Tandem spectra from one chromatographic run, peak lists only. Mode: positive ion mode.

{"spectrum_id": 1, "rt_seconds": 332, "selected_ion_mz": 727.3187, "ions": [[143.0871,11],[226.1659,9],[243.1758,9],[425.2285,10],[486.2631,8],[607.2708,8],[665.3092,20],[667.2846,15],[725.3311,52],[727.3148,100]]}

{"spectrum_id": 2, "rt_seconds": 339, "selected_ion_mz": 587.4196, "ions": [[89.0600,5],[133.0853,4],[199.1698,100],[200.1729,14],[569.3911,24],[570.3947,7],[584.2784,5],[587.4194,19]]}

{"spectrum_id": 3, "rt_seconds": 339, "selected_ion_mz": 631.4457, "ions": [[89.0594,4],[133.0862,6],[199.1699,100],[200.1735,11],[613.4174,12],[614.4182,4],[631.4465,16]]}

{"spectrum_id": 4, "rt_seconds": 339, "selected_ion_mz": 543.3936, "ions": [[89.0602,5],[133.0863,6],[199.1696,100],[200.1736,13],[525.3638,19],[526.3707,5],[543.3960,10]]}

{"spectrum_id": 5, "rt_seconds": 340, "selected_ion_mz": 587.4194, "ions": [[89.0601,5],[133.0853,7],[199.1696,100],[200.1732,10],[569.3909,22],[570.3937,7],[584.2766,4],[587.4173,18]]}

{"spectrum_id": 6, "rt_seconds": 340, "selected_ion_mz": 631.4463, "ions": [[89.0606,6],[133.0862,6],[199.1695,100],[200.1728,11],[613.4173,13],[614.4197,4],[631.4465,22]]}

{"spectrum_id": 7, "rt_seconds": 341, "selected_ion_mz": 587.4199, "ions": [[89.0597,4],[133.0864,5],[199.1696,100],[200.1738,11],[569.3891,13],[570.3953,5],[587.4207,11]]}

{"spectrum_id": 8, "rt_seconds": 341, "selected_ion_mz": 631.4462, "ions": [[89.0616,4],[133.0856,7],[199.1698,100],[200.1731,13],[613.4167,16],[614.4202,3],[631.4462,16]]}

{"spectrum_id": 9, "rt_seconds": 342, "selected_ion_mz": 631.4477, "ions": [[89.0602,5],[133.0859,5],[177.1129,4],[199.1693,100],[200.1729,13],[613.4181,9],[614.4279,5],[631.4471,17]]}

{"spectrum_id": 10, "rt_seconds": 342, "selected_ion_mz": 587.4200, "ions": [[133.0888,4],[177.1138,3],[199.1701,100],[200.1731,15],[569.3917,15],[570.3922,5],[587.4172,13]]}

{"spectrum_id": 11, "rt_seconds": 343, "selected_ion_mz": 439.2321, "ions": [[109.1010,7],[177.1686,11],[199.1694,100],[200.1715,10],[263.2018,8],[319.1842,17],[377.2266,7],[379.2060,13],[437.2516,40],[439.2328,75]]}

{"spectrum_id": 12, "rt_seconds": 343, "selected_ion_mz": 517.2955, "ions": [[133.0894,4],[199.1293,4],[199.1709,5],[227.1973,6],[281.6913,3],[363.1603,5],[401.2318,4],[449.1718,5],[503.1968,4],[517.2967,100]]}

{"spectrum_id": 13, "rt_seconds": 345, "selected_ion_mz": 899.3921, "ions": [[143.0869,10],[233.1276,9],[277.2348,9],[337.2169,8],[599.2893,11],[720.3456,9],[778.3805,9],[866.8422,8],[897.4082,24],[899.3936,100]]}

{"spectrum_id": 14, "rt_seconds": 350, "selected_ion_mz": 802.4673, "ions": [[209.1340,12],[415.2143,12],[433.2352,64],[434.2305,15],[454.3000,10],[476.2744,100],[477.2742,28],[639.7786,12],[799.4207,13],[799.5122,17]]}

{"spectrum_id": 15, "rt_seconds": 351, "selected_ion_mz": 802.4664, "ions": [[313.2732,20],[432.2392,11],[433.2305,61],[434.2297,11],[476.2312,12],[476.2713,100],[477.2742,45],[529.3414,11],[663.4973,32],[799.4374,11]]}

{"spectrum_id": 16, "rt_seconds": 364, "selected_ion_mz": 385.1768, "ions": [[131.0813,5],[149.1244,5],[166.0387,5],[173.0047,5],[204.1786,6],[206.1937,5],[207.2127,6],[228.0814,7],[344.1907,6],[385.1816,100]]}

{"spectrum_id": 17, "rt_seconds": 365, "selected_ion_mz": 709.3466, "ions": [[89.0629,8],[121.1046,8],[232.1349,7],[469.2629,10],[589.2955,8],[649.3155,9],[704.4501,8],[706.4277,9],[706.4699,8],[709.3408,100]]}

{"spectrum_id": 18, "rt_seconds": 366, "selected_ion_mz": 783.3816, "ions": [[541.3138,17],[543.2952,18],[601.3350,20],[721.3809,15],[723.3550,39],[779.3791,19],[779.4190,16],[780.3926,15],[781.3988,88],[783.3816,100]]}

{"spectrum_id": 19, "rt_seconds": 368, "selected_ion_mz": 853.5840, "ions": [[89.0583,4],[129.1013,4],[227.2030,3],[251.1749,4],[517.7391,3],[617.6060,3],[793.3689,12],[849.6296,10],[850.5365,7],[853.5805,100]]}

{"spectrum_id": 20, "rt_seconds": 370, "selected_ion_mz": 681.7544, "ions": [[89.0602,77],[133.0872,100],[144.0771,23],[166.0914,24],[177.1119,76],[674.7549,37],[678.7809,28],[679.4244,23],[680.0951,38],[681.7512,87]]}

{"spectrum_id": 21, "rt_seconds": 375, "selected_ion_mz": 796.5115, "ions": [[133.0856,2],[227.1994,3],[228.2033,3],[595.3289,3],[792.5603,4],[793.4785,12],[793.9800,8],[794.4779,5],[794.9862,2],[796.5112,100]]}

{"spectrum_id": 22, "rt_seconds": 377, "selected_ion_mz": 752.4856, "ions": [[89.0604,2],[133.0849,3],[227.2010,4],[228.2050,2],[229.2061,1],[551.3013,2],[749.4492,5],[749.9501,4],[750.4556,3],[752.4854,100]]}

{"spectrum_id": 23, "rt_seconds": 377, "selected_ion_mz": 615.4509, "ions": [[89.0602,5],[133.0860,7],[177.1122,4],[227.2009,100],[228.2041,15],[597.4213,23],[598.4240,7],[615.4512,22]]}

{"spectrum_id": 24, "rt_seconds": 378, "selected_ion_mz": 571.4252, "ions": [[89.0604,4],[133.0859,4],[227.2009,100],[228.2045,15],[553.3948,18],[554.3984,6],[571.4258,10]]}

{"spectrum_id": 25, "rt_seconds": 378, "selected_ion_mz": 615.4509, "ions": [[89.0602,5],[133.0858,7],[177.1123,4],[227.2010,100],[228.2041,15],[597.4214,21],[598.4238,7],[615.4508,23]]}

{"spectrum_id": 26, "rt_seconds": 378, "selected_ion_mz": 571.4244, "ions": [[89.0605,4],[133.0863,5],[227.2008,100],[228.2041,14],[553.3950,17],[554.3975,6],[571.4260,10]]}

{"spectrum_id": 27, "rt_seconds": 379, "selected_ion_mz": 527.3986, "ions": [[89.0602,3],[133.0862,3],[227.2010,100],[228.2042,16],[509.3687,16],[510.3724,5],[527.3981,5]]}

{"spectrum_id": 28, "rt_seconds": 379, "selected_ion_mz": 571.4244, "ions": [[89.0599,4],[133.0861,4],[227.2009,100],[228.2041,16],[553.3948,14],[554.3976,5],[571.4246,10]]}

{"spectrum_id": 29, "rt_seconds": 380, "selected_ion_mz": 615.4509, "ions": [[89.0601,4],[133.0856,5],[177.1129,3],[227.2010,100],[228.2043,15],[597.4223,14],[598.4248,5],[615.4518,15]]}

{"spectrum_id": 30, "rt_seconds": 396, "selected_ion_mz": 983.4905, "ions": [[563.3379,10],[741.4248,10],[861.4529,10],[863.4348,12],[923.4774,8],[924.4789,9],[979.4916,15],[980.4910,9],[981.5023,59],[983.4877,100]]}

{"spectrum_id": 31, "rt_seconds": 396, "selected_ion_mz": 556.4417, "ions": [[83.0533,13],[89.0612,18],[121.0669,19],[133.0851,19],[315.2672,16],[493.2707,23],[539.4163,50],[553.2921,39],[554.3050,42],[556.4450,100]]}

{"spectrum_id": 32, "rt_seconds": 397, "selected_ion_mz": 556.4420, "ions": [[87.0449,31],[89.0609,24],[133.0828,18],[175.1476,17],[177.1122,39],[539.4179,55],[553.2969,64],[553.4006,21],[554.3057,17],[556.4450,100]]}

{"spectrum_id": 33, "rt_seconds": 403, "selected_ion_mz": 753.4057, "ions": [[453.2969,12],[513.3164,18],[573.3500,17],[633.3530,16],[693.3870,26],[749.4709,24],[750.4810,23],[751.4240,26],[751.4766,17],[753.4063,100]]}

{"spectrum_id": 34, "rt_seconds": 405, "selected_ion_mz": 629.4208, "ions": [[133.0852,9],[177.1136,8],[185.1335,5],[227.2041,7],[228.2092,10],[308.2623,6],[626.3932,9],[626.4389,4],[627.3306,6],[629.4265,100]]}

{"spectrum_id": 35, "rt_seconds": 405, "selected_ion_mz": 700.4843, "ions": [[87.0466,19],[89.0624,17],[219.1183,17],[227.2028,100],[228.2054,24],[601.8675,22],[697.3786,59],[697.4299,47],[698.3871,42],[700.4882,82]]}

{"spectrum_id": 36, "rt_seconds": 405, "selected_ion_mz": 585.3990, "ions": [[133.0992,7],[227.1984,23],[228.2031,10],[255.2322,15],[405.2994,8],[522.3110,15],[581.3399,8],[582.3345,35],[583.3457,15],[585.3965,100]]}

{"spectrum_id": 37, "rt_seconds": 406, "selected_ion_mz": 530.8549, "ions": [[89.0607,30],[133.0858,33],[177.1130,17],[188.1022,20],[231.2103,15],[255.2323,100],[256.2317,37],[522.3403,30],[528.0652,18],[529.3333,59]]}

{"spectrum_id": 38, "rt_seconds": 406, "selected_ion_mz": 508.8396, "ions": [[89.0595,8],[133.0870,9],[177.0986,8],[188.1064,8],[211.2003,8],[255.2325,100],[256.2349,22],[500.3271,10],[506.3253,10],[507.2971,44]]}

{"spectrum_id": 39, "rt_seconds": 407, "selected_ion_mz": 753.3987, "ions": [[157.1233,8],[513.3195,11],[573.3432,9],[633.3694,8],[691.3967,7],[693.3802,19],[750.4659,8],[751.4263,31],[751.5219,17],[753.4033,100]]}

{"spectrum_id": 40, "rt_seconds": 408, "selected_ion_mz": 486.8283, "ions": [[89.0619,7],[123.1184,9],[133.0840,5],[155.1004,5],[163.1451,5],[211.2067,11],[255.2313,100],[256.2333,21],[289.1604,6],[485.3059,14]]}

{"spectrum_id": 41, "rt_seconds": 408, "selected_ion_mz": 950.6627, "ions": [[89.0611,4],[133.0859,4],[255.2331,100],[256.2325,9],[950.6649,34]]}

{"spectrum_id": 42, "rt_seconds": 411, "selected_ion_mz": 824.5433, "ions": [[89.0597,1],[255.2328,3],[256.2351,3],[257.2408,1],[595.3280,3],[820.5851,2],[821.5929,2],[824.5446,100]]}

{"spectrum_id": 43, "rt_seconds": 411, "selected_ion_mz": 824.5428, "ions": [[255.2323,3],[256.2391,4],[257.2377,1],[595.3353,2],[820.5833,3],[824.5441,100]]}

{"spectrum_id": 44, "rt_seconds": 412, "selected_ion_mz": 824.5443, "ions": [[255.2309,4],[256.2351,3],[595.3348,1],[820.5930,3],[821.5909,2],[824.5438,100]]}

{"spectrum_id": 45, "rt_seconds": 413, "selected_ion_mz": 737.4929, "ions": [[735.4873,100],[737.4943,10]]}

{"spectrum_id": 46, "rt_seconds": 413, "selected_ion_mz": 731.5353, "ions": [[89.0605,6],[133.0856,7],[255.2322,100],[256.2360,20],[713.5037,9],[714.5090,5],[731.5342,31]]}

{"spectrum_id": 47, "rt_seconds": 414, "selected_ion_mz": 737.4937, "ions": [[735.4870,100],[737.4937,11]]}

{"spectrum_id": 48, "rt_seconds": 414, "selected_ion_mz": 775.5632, "ions": [[89.0602,8],[133.0857,8],[255.2321,100],[256.2365,18],[757.5287,6],[775.5617,17]]}

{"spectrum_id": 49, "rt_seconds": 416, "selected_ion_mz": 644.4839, "ions": [[89.0600,4],[133.0860,5],[255.2321,100],[256.2361,20],[625.4527,12],[626.4564,6],[642.4792,46],[644.4844,5]]}

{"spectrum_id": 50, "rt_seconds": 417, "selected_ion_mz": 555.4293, "ions": [[255.2320,100],[256.2356,19],[537.4000,18],[538.4006,7],[555.4301,8]]}

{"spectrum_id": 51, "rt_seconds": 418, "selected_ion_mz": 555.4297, "ions": [[133.0867,3],[255.2320,100],[256.2355,19],[537.3997,17],[538.4015,7],[555.4307,7]]}

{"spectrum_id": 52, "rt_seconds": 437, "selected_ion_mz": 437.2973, "ions": [[94.0719,24],[233.1734,20],[239.1409,33],[270.0859,24],[319.2992,22],[377.2633,100],[378.2717,48],[429.0891,22],[435.3029,32],[435.3702,25]]}

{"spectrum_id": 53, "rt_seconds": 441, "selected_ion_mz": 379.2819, "ions": [[82.0750,5],[94.0313,9],[183.0146,5],[227.2017,5],[238.1239,7],[279.2805,7],[326.1016,5],[334.1516,5],[344.2928,6],[379.2817,100]]}

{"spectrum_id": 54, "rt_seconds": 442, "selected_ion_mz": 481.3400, "ions": [[89.0596,9],[133.0852,16],[134.0855,9],[177.1114,14],[221.1356,15],[283.2637,100],[284.2650,35],[358.9890,7],[473.5396,7],[479.3321,43]]}

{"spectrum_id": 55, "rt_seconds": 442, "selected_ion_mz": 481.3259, "ions": [[87.0450,5],[89.0604,11],[133.0853,15],[177.1111,8],[221.1381,7],[239.2343,8],[254.1460,4],[283.2639,100],[284.2642,19],[479.3333,16]]}

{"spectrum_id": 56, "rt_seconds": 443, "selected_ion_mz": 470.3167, "ions": [[109.0993,13],[166.0850,15],[179.0729,11],[213.1503,9],[214.1381,14],[239.2369,14],[283.2043,15],[283.2618,100],[284.2589,17],[399.2694,10]]}

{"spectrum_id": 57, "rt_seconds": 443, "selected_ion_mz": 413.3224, "ions": [[83.0857,6],[136.1190,6],[151.1528,9],[164.1484,7],[173.1288,7],[193.1932,7],[275.1634,6],[352.2154,6],[411.2964,13],[413.3268,100]]}

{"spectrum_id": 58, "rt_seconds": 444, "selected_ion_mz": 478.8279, "ions": [[89.0580,10],[95.0858,10],[133.0873,12],[190.1046,5],[267.1690,5],[283.2616,100],[284.2623,21],[371.2412,6],[443.2703,5],[476.4154,5]]}

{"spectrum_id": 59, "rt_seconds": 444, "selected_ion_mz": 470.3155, "ions": [[89.0616,5],[133.0855,7],[210.1177,6],[272.1858,5],[283.2627,100],[284.2696,16],[291.2200,5],[453.3266,5],[467.3778,6],[470.3109,13]]}

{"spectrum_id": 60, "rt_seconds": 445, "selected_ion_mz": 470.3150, "ions": [[85.1026,9],[177.1178,9],[188.0664,9],[194.7818,10],[205.0932,9],[210.1209,13],[283.2643,100],[284.2710,10],[351.2077,9],[470.3209,10]]}

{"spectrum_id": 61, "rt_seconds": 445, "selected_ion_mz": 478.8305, "ions": [[89.0620,15],[109.1033,9],[133.0880,19],[137.1384,9],[203.1239,13],[219.1325,10],[283.2635,100],[284.2714,12],[463.2618,11],[476.4384,9]]}

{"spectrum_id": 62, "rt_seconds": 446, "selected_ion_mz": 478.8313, "ions": [[89.0570,14],[133.0852,36],[134.0791,10],[144.0795,16],[283.2621,100],[284.2650,22],[386.9280,9],[400.1095,10],[459.2847,15],[466.3810,12]]}

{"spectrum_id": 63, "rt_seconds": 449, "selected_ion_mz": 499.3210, "ions": [[87.0478,7],[89.0606,14],[93.0687,8],[109.1034,8],[136.1289,10],[175.1461,7],[200.1629,8],[492.6620,9],[497.3442,15],[499.3278,100]]}

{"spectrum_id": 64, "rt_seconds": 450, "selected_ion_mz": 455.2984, "ions": [[80.0563,8],[89.0628,7],[205.1956,7],[275.1883,6],[288.2752,5],[328.0849,5],[453.2816,11],[453.3177,7],[453.4259,6],[455.2989,100]]}

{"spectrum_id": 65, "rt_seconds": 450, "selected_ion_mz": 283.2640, "ions": [[82.0730,5],[85.1008,4],[97.1052,6],[110.1047,4],[129.0889,4],[165.1655,8],[209.1899,4],[240.1189,4],[247.2413,4],[283.2650,100]]}

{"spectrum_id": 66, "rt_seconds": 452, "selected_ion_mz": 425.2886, "ions": [[149.0979,5],[165.0888,7],[203.1089,6],[207.1421,5],[215.1063,4],[215.1568,4],[254.2490,5],[267.1473,4],[322.3096,6],[425.2900,100]]}

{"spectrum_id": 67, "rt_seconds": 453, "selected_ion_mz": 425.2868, "ions": [[83.0518,5],[121.1025,4],[133.0977,6],[172.0872,4],[221.2349,5],[269.8664,5],[281.2502,6],[373.7656,6],[423.3568,4],[425.2906,100]]}

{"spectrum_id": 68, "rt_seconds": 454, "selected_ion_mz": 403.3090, "ions": [[89.0588,11],[166.0880,11],[177.0877,16],[235.1336,8],[255.2330,11],[261.1452,8],[283.2676,100],[284.2700,9],[341.3354,7],[401.3043,9]]}

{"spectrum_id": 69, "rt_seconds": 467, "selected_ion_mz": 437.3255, "ions": [[81.0703,1],[85.1027,2],[98.9846,13],[116.9922,3],[133.0822,2],[171.9908,2],[179.1747,2],[236.0572,1],[435.3085,4],[437.3241,100]]}

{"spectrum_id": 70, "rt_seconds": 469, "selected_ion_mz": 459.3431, "ions": [[165.0918,41],[239.1482,15],[263.2701,11],[309.2785,100],[310.2839,18],[413.3394,12],[441.3317,9],[442.3401,17],[444.3557,9],[459.3452,18]]}

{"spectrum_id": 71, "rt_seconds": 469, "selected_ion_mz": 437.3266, "ions": [[83.0106,2],[98.9842,22],[100.0836,2],[166.1306,2],[235.2393,2],[319.3015,3],[351.8691,2],[377.2753,3],[435.3025,3],[437.3237,100]]}

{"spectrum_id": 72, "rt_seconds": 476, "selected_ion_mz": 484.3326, "ions": [[95.0855,7],[97.1023,8],[177.1162,9],[267.2661,6],[311.2949,100],[312.3005,12],[345.7954,5],[393.2976,6],[481.2515,7],[481.3612,6]]}

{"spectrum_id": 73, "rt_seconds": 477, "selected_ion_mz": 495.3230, "ions": [[89.0627,6],[95.0865,2],[97.1003,2],[133.0853,11],[177.1131,7],[311.2951,40],[312.3000,14],[362.7275,2],[493.3450,2],[495.3224,100]]}

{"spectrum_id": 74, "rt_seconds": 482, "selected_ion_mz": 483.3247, "ions": [[81.0325,13],[173.1543,16],[201.0745,9],[244.8089,11],[254.1519,8],[311.2916,20],[463.3937,16],[481.3486,25],[481.5474,15],[483.3284,100]]}

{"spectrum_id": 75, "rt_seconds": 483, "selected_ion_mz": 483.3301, "ions": [[87.0446,5],[119.0842,5],[203.1259,4],[276.2322,6],[291.2235,5],[349.2413,4],[480.3761,5],[480.5401,9],[481.0563,5],[483.3338,100]]}

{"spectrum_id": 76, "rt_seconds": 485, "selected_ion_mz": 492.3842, "ions": [[113.1293,7],[162.1323,8],[190.9230,8],[267.1699,7],[285.2693,9],[311.2941,100],[312.2502,11],[312.2968,13],[489.3365,8],[490.4115,7]]}

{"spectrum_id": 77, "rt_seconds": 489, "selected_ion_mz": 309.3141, "ions": [[79.0566,88],[85.1008,76],[97.1023,79],[197.1559,76],[200.8578,100],[270.2744,82]]}

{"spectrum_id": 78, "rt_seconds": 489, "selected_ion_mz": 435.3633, "ions": [[98.9844,100],[179.0039,24],[180.9652,10],[215.1690,10],[215.9768,10],[312.2989,8],[365.1711,9],[419.3105,8],[433.2899,19],[433.3635,10]]}

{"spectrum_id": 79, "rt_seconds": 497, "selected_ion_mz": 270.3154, "ions": [[186.1851,7],[270.3133,100]]}

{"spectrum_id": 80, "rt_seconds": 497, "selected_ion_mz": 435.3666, "ions": [[98.9853,100],[197.9933,9],[213.0163,7],[214.0056,7],[267.1696,11],[311.2992,63],[314.3139,8],[417.3594,9],[433.3042,18],[433.3399,7]]}

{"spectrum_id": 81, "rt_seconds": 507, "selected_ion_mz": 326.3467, "ions": [[125.0776,8],[167.0742,5],[186.0692,6],[186.2188,9],[245.8770,6],[284.2918,26],[286.9650,6],[324.3357,13],[326.3448,100]]}

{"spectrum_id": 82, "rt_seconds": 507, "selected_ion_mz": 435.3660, "ions": [[98.9840,100],[164.9897,13],[179.0044,9],[180.9814,15],[194.9911,11],[229.0019,11],[231.0063,9],[269.0973,10],[281.1085,12],[433.2986,30]]}

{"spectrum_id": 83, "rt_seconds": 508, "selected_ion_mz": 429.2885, "ions": [[109.1010,100],[110.1045,7],[127.1132,23],[189.0940,6],[194.9939,6],[232.1810,8],[286.2545,7],[368.3202,6],[427.3008,44],[427.3477,13]]}

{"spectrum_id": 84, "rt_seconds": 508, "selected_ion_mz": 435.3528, "ions": [[98.9844,100],[164.9853,9],[165.0764,6],[179.0040,8],[211.9917,5],[267.1638,5],[311.2948,6],[380.9335,5],[433.2963,20],[433.3531,7]]}

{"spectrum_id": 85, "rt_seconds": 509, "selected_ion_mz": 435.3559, "ions": [[98.9848,100],[116.9942,4],[196.9738,5],[433.3004,15]]}

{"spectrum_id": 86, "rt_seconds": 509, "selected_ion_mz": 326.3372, "ions": [[117.0923,5],[149.1332,6],[175.0015,8],[184.8905,6],[262.9100,7],[284.2942,100],[285.3012,26],[308.1840,5],[324.3274,11],[326.3404,29]]}

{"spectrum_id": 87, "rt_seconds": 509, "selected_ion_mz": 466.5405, "ions": [[96.9518,9],[125.0987,9],[135.1184,9],[159.1179,7],[175.1254,8],[177.0962,8],[224.0693,10],[356.0657,10],[372.2218,7],[466.5347,100]]}

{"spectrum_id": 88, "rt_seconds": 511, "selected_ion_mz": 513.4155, "ions": [[117.0892,5],[511.2979,3],[511.3626,87],[513.4133,100]]}

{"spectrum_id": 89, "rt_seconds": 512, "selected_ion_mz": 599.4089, "ions": [[87.0431,6],[133.0837,6],[175.1346,5],[177.1101,6],[333.2781,5],[579.5088,7],[580.4788,5],[596.5096,11],[597.4335,21],[599.4146,100]]}

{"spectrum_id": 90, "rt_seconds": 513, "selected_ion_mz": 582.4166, "ions": [[81.0302,92],[173.1608,77],[233.1777,54],[242.0190,85],[343.3391,72],[515.2238,57],[558.0292,63],[579.4078,71],[580.4099,71],[580.4694,100]]}

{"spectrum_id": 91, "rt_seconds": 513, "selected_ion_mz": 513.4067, "ions": [[117.0934,3],[133.0874,2],[175.1271,3],[256.2465,3],[257.2834,2],[351.2548,2],[438.4181,3],[489.1322,3],[511.3642,28],[513.4131,100]]}

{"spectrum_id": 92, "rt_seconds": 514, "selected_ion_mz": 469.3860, "ions": [[137.0118,3],[137.0973,2],[183.2244,3],[272.2596,2],[466.3014,3],[466.5357,27],[467.2746,3],[467.3363,21],[467.5467,14],[469.3873,100]]}

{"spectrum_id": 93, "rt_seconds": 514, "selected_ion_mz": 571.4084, "ions": [[87.0460,14],[99.0795,13],[115.1133,34],[117.0910,16],[173.1563,43],[214.1583,18],[231.1940,16],[557.4523,12],[569.3425,9],[569.4026,100]]}

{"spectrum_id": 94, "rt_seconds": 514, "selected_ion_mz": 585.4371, "ions": [[117.0909,27],[173.1596,16],[227.2004,20],[558.0240,23],[582.4067,49],[582.9064,55],[583.4063,31],[583.8655,14],[583.9137,12],[585.4290,100]]}

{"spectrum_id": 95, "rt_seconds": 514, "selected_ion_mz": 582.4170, "ions": [[87.0451,12],[117.0904,13],[173.1599,10],[227.2024,12],[520.3521,9],[561.4968,19],[562.5715,14],[580.4749,20],[580.9125,10],[582.4092,100]]}

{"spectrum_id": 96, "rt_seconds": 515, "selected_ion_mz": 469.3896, "ions": [[205.2014,4],[239.1452,3],[384.7466,3],[464.2738,3],[466.3047,3],[466.5353,38],[467.1261,4],[467.3326,32],[467.5365,23],[469.3867,100]]}

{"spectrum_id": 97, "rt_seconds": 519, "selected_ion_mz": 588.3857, "ions": [[85.0986,10],[117.0910,18],[173.1546,14],[175.1345,14],[227.2016,96],[233.1773,23],[310.3084,11],[585.9078,15],[586.4184,15],[588.3868,100]]}

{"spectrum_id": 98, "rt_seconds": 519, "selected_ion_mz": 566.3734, "ions": [[199.1301,15],[227.2032,58],[228.2056,14],[282.2803,54],[283.2679,16],[299.3113,14],[310.3193,14],[311.2923,17],[563.3761,15],[566.3722,100]]}

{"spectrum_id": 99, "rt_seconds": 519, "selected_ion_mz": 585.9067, "ions": [[89.0664,14],[165.1623,18],[175.0945,15],[175.1296,25],[199.1298,13],[227.2029,100],[228.2020,23],[460.6591,18],[465.3866,21],[585.9097,20]]}

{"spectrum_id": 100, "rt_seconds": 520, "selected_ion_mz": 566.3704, "ions": [[133.0918,14],[227.2041,54],[282.2779,14],[283.2853,17],[310.3074,23],[311.3074,19],[563.3760,18],[563.8966,14],[564.3616,17],[566.3749,100]]}

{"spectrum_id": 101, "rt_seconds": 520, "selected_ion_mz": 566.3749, "ions": [[117.0933,10],[227.2034,22],[228.2044,10],[282.2804,38],[299.3037,13],[310.3119,19],[311.2973,14],[545.4927,12],[563.8987,13],[566.3734,100]]}

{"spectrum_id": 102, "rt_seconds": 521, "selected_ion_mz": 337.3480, "ions": [[83.0893,10],[88.0745,18],[111.1155,14],[139.1111,13],[268.3065,9],[269.2274,10],[290.2568,12],[321.2663,12],[321.3123,15],[337.3484,100]]}

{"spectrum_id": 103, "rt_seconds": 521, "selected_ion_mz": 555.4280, "ions": [[87.0446,6],[97.0987,3],[132.0710,3],[173.1145,3],[175.1305,3],[190.9004,4],[223.2379,4],[227.2020,11],[282.2812,3],[555.4230,100]]}

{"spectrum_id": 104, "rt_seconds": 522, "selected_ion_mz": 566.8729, "ions": [[117.0961,8],[175.1305,12],[227.1981,29],[228.2009,11],[282.2794,63],[310.3057,33],[310.3374,11],[450.3650,9],[563.8842,15],[566.8743,100]]}

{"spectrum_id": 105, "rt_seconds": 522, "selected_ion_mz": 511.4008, "ions": [[192.0861,8],[195.1705,8],[204.1412,10],[239.1534,14],[283.2619,8],[327.2014,12],[491.4496,7],[508.5468,38],[509.5647,18],[511.3959,100]]}

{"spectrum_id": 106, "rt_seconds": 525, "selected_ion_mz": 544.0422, "ions": [[117.0912,55],[158.0533,45],[175.1332,100],[179.1006,45],[190.8995,63],[215.1420,73],[385.2258,51],[438.7959,62],[487.3162,53],[527.5346,47]]}

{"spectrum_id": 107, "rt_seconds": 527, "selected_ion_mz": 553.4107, "ions": [[87.0424,18],[282.2802,18],[371.2344,10],[516.2142,10],[531.8450,12],[550.6362,14],[551.0437,13],[551.3806,31],[551.5182,10],[553.4110,100]]}

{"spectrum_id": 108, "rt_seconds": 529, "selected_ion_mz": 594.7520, "ions": [[86.0677,22],[117.0917,57],[130.0887,23],[171.1369,25],[175.1378,27],[243.1715,26],[255.2292,22],[309.3278,22],[310.3102,100],[592.4933,29]]}

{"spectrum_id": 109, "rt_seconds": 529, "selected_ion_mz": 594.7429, "ions": [[117.0905,75],[175.1316,44],[227.2043,28],[233.1756,49],[282.2948,24],[309.3292,41],[310.2775,22],[310.3135,100],[321.2767,24],[327.3378,53]]}

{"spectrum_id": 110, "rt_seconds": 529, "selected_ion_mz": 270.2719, "ions": [[179.1211,100],[186.0342,48],[230.1417,100],[231.1132,61],[252.2040,67]]}

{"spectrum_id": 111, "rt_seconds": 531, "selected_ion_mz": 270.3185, "ions": [[123.1167,4],[125.0939,6],[135.1246,7],[151.1478,7],[166.1178,5],[270.3149,100]]}

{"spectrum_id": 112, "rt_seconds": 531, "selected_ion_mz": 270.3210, "ions": [[131.0925,100],[227.2548,91],[233.2268,100]]}

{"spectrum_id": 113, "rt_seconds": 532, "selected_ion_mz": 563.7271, "ions": [[175.1369,18],[282.2812,100],[283.2769,29],[299.2931,29],[310.3094,54],[311.3075,22],[560.3820,29],[560.5018,18],[561.3218,77],[561.4932,20]]}

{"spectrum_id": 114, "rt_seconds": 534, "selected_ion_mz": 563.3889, "ions": [[186.1272,19],[282.2808,22],[299.3037,21],[309.3303,18],[310.3087,68],[311.2877,22],[327.3367,36],[389.2542,15],[560.3827,17],[561.3284,100]]}

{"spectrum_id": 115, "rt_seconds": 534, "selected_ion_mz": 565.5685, "ions": [[117.0897,13],[281.2990,14],[282.2767,60],[283.2794,22],[299.3042,16],[310.3110,100],[311.3133,22],[327.3416,20],[562.3326,17],[563.3300,13]]}

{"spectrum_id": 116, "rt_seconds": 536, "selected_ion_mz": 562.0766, "ions": [[157.1035,20],[273.1921,23],[282.2796,86],[291.2188,20],[299.3043,33],[310.3092,100],[327.3332,21],[559.3765,49],[559.4664,23],[560.3929,29]]}

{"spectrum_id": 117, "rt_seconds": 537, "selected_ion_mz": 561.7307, "ions": [[117.0890,14],[175.1348,13],[281.2951,23],[282.2815,100],[309.3245,26],[310.3131,94],[327.3358,20],[559.3769,49],[559.4636,20],[559.5218,16]]}

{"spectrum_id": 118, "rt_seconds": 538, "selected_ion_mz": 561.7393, "ions": [[117.0905,14],[186.1221,7],[244.1635,7],[281.2970,10],[282.2790,100],[299.3054,7],[309.3332,9],[310.3100,74],[559.3826,31],[559.4718,12]]}

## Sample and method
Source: Homo sapiens
Instrument: maXis
Preparation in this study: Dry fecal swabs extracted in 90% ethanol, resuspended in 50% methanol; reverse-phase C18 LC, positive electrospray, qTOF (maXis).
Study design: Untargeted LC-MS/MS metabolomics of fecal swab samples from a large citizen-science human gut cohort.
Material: feces
Clinical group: healthy
Extract: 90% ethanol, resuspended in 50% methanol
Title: AmericanGut3K dataset
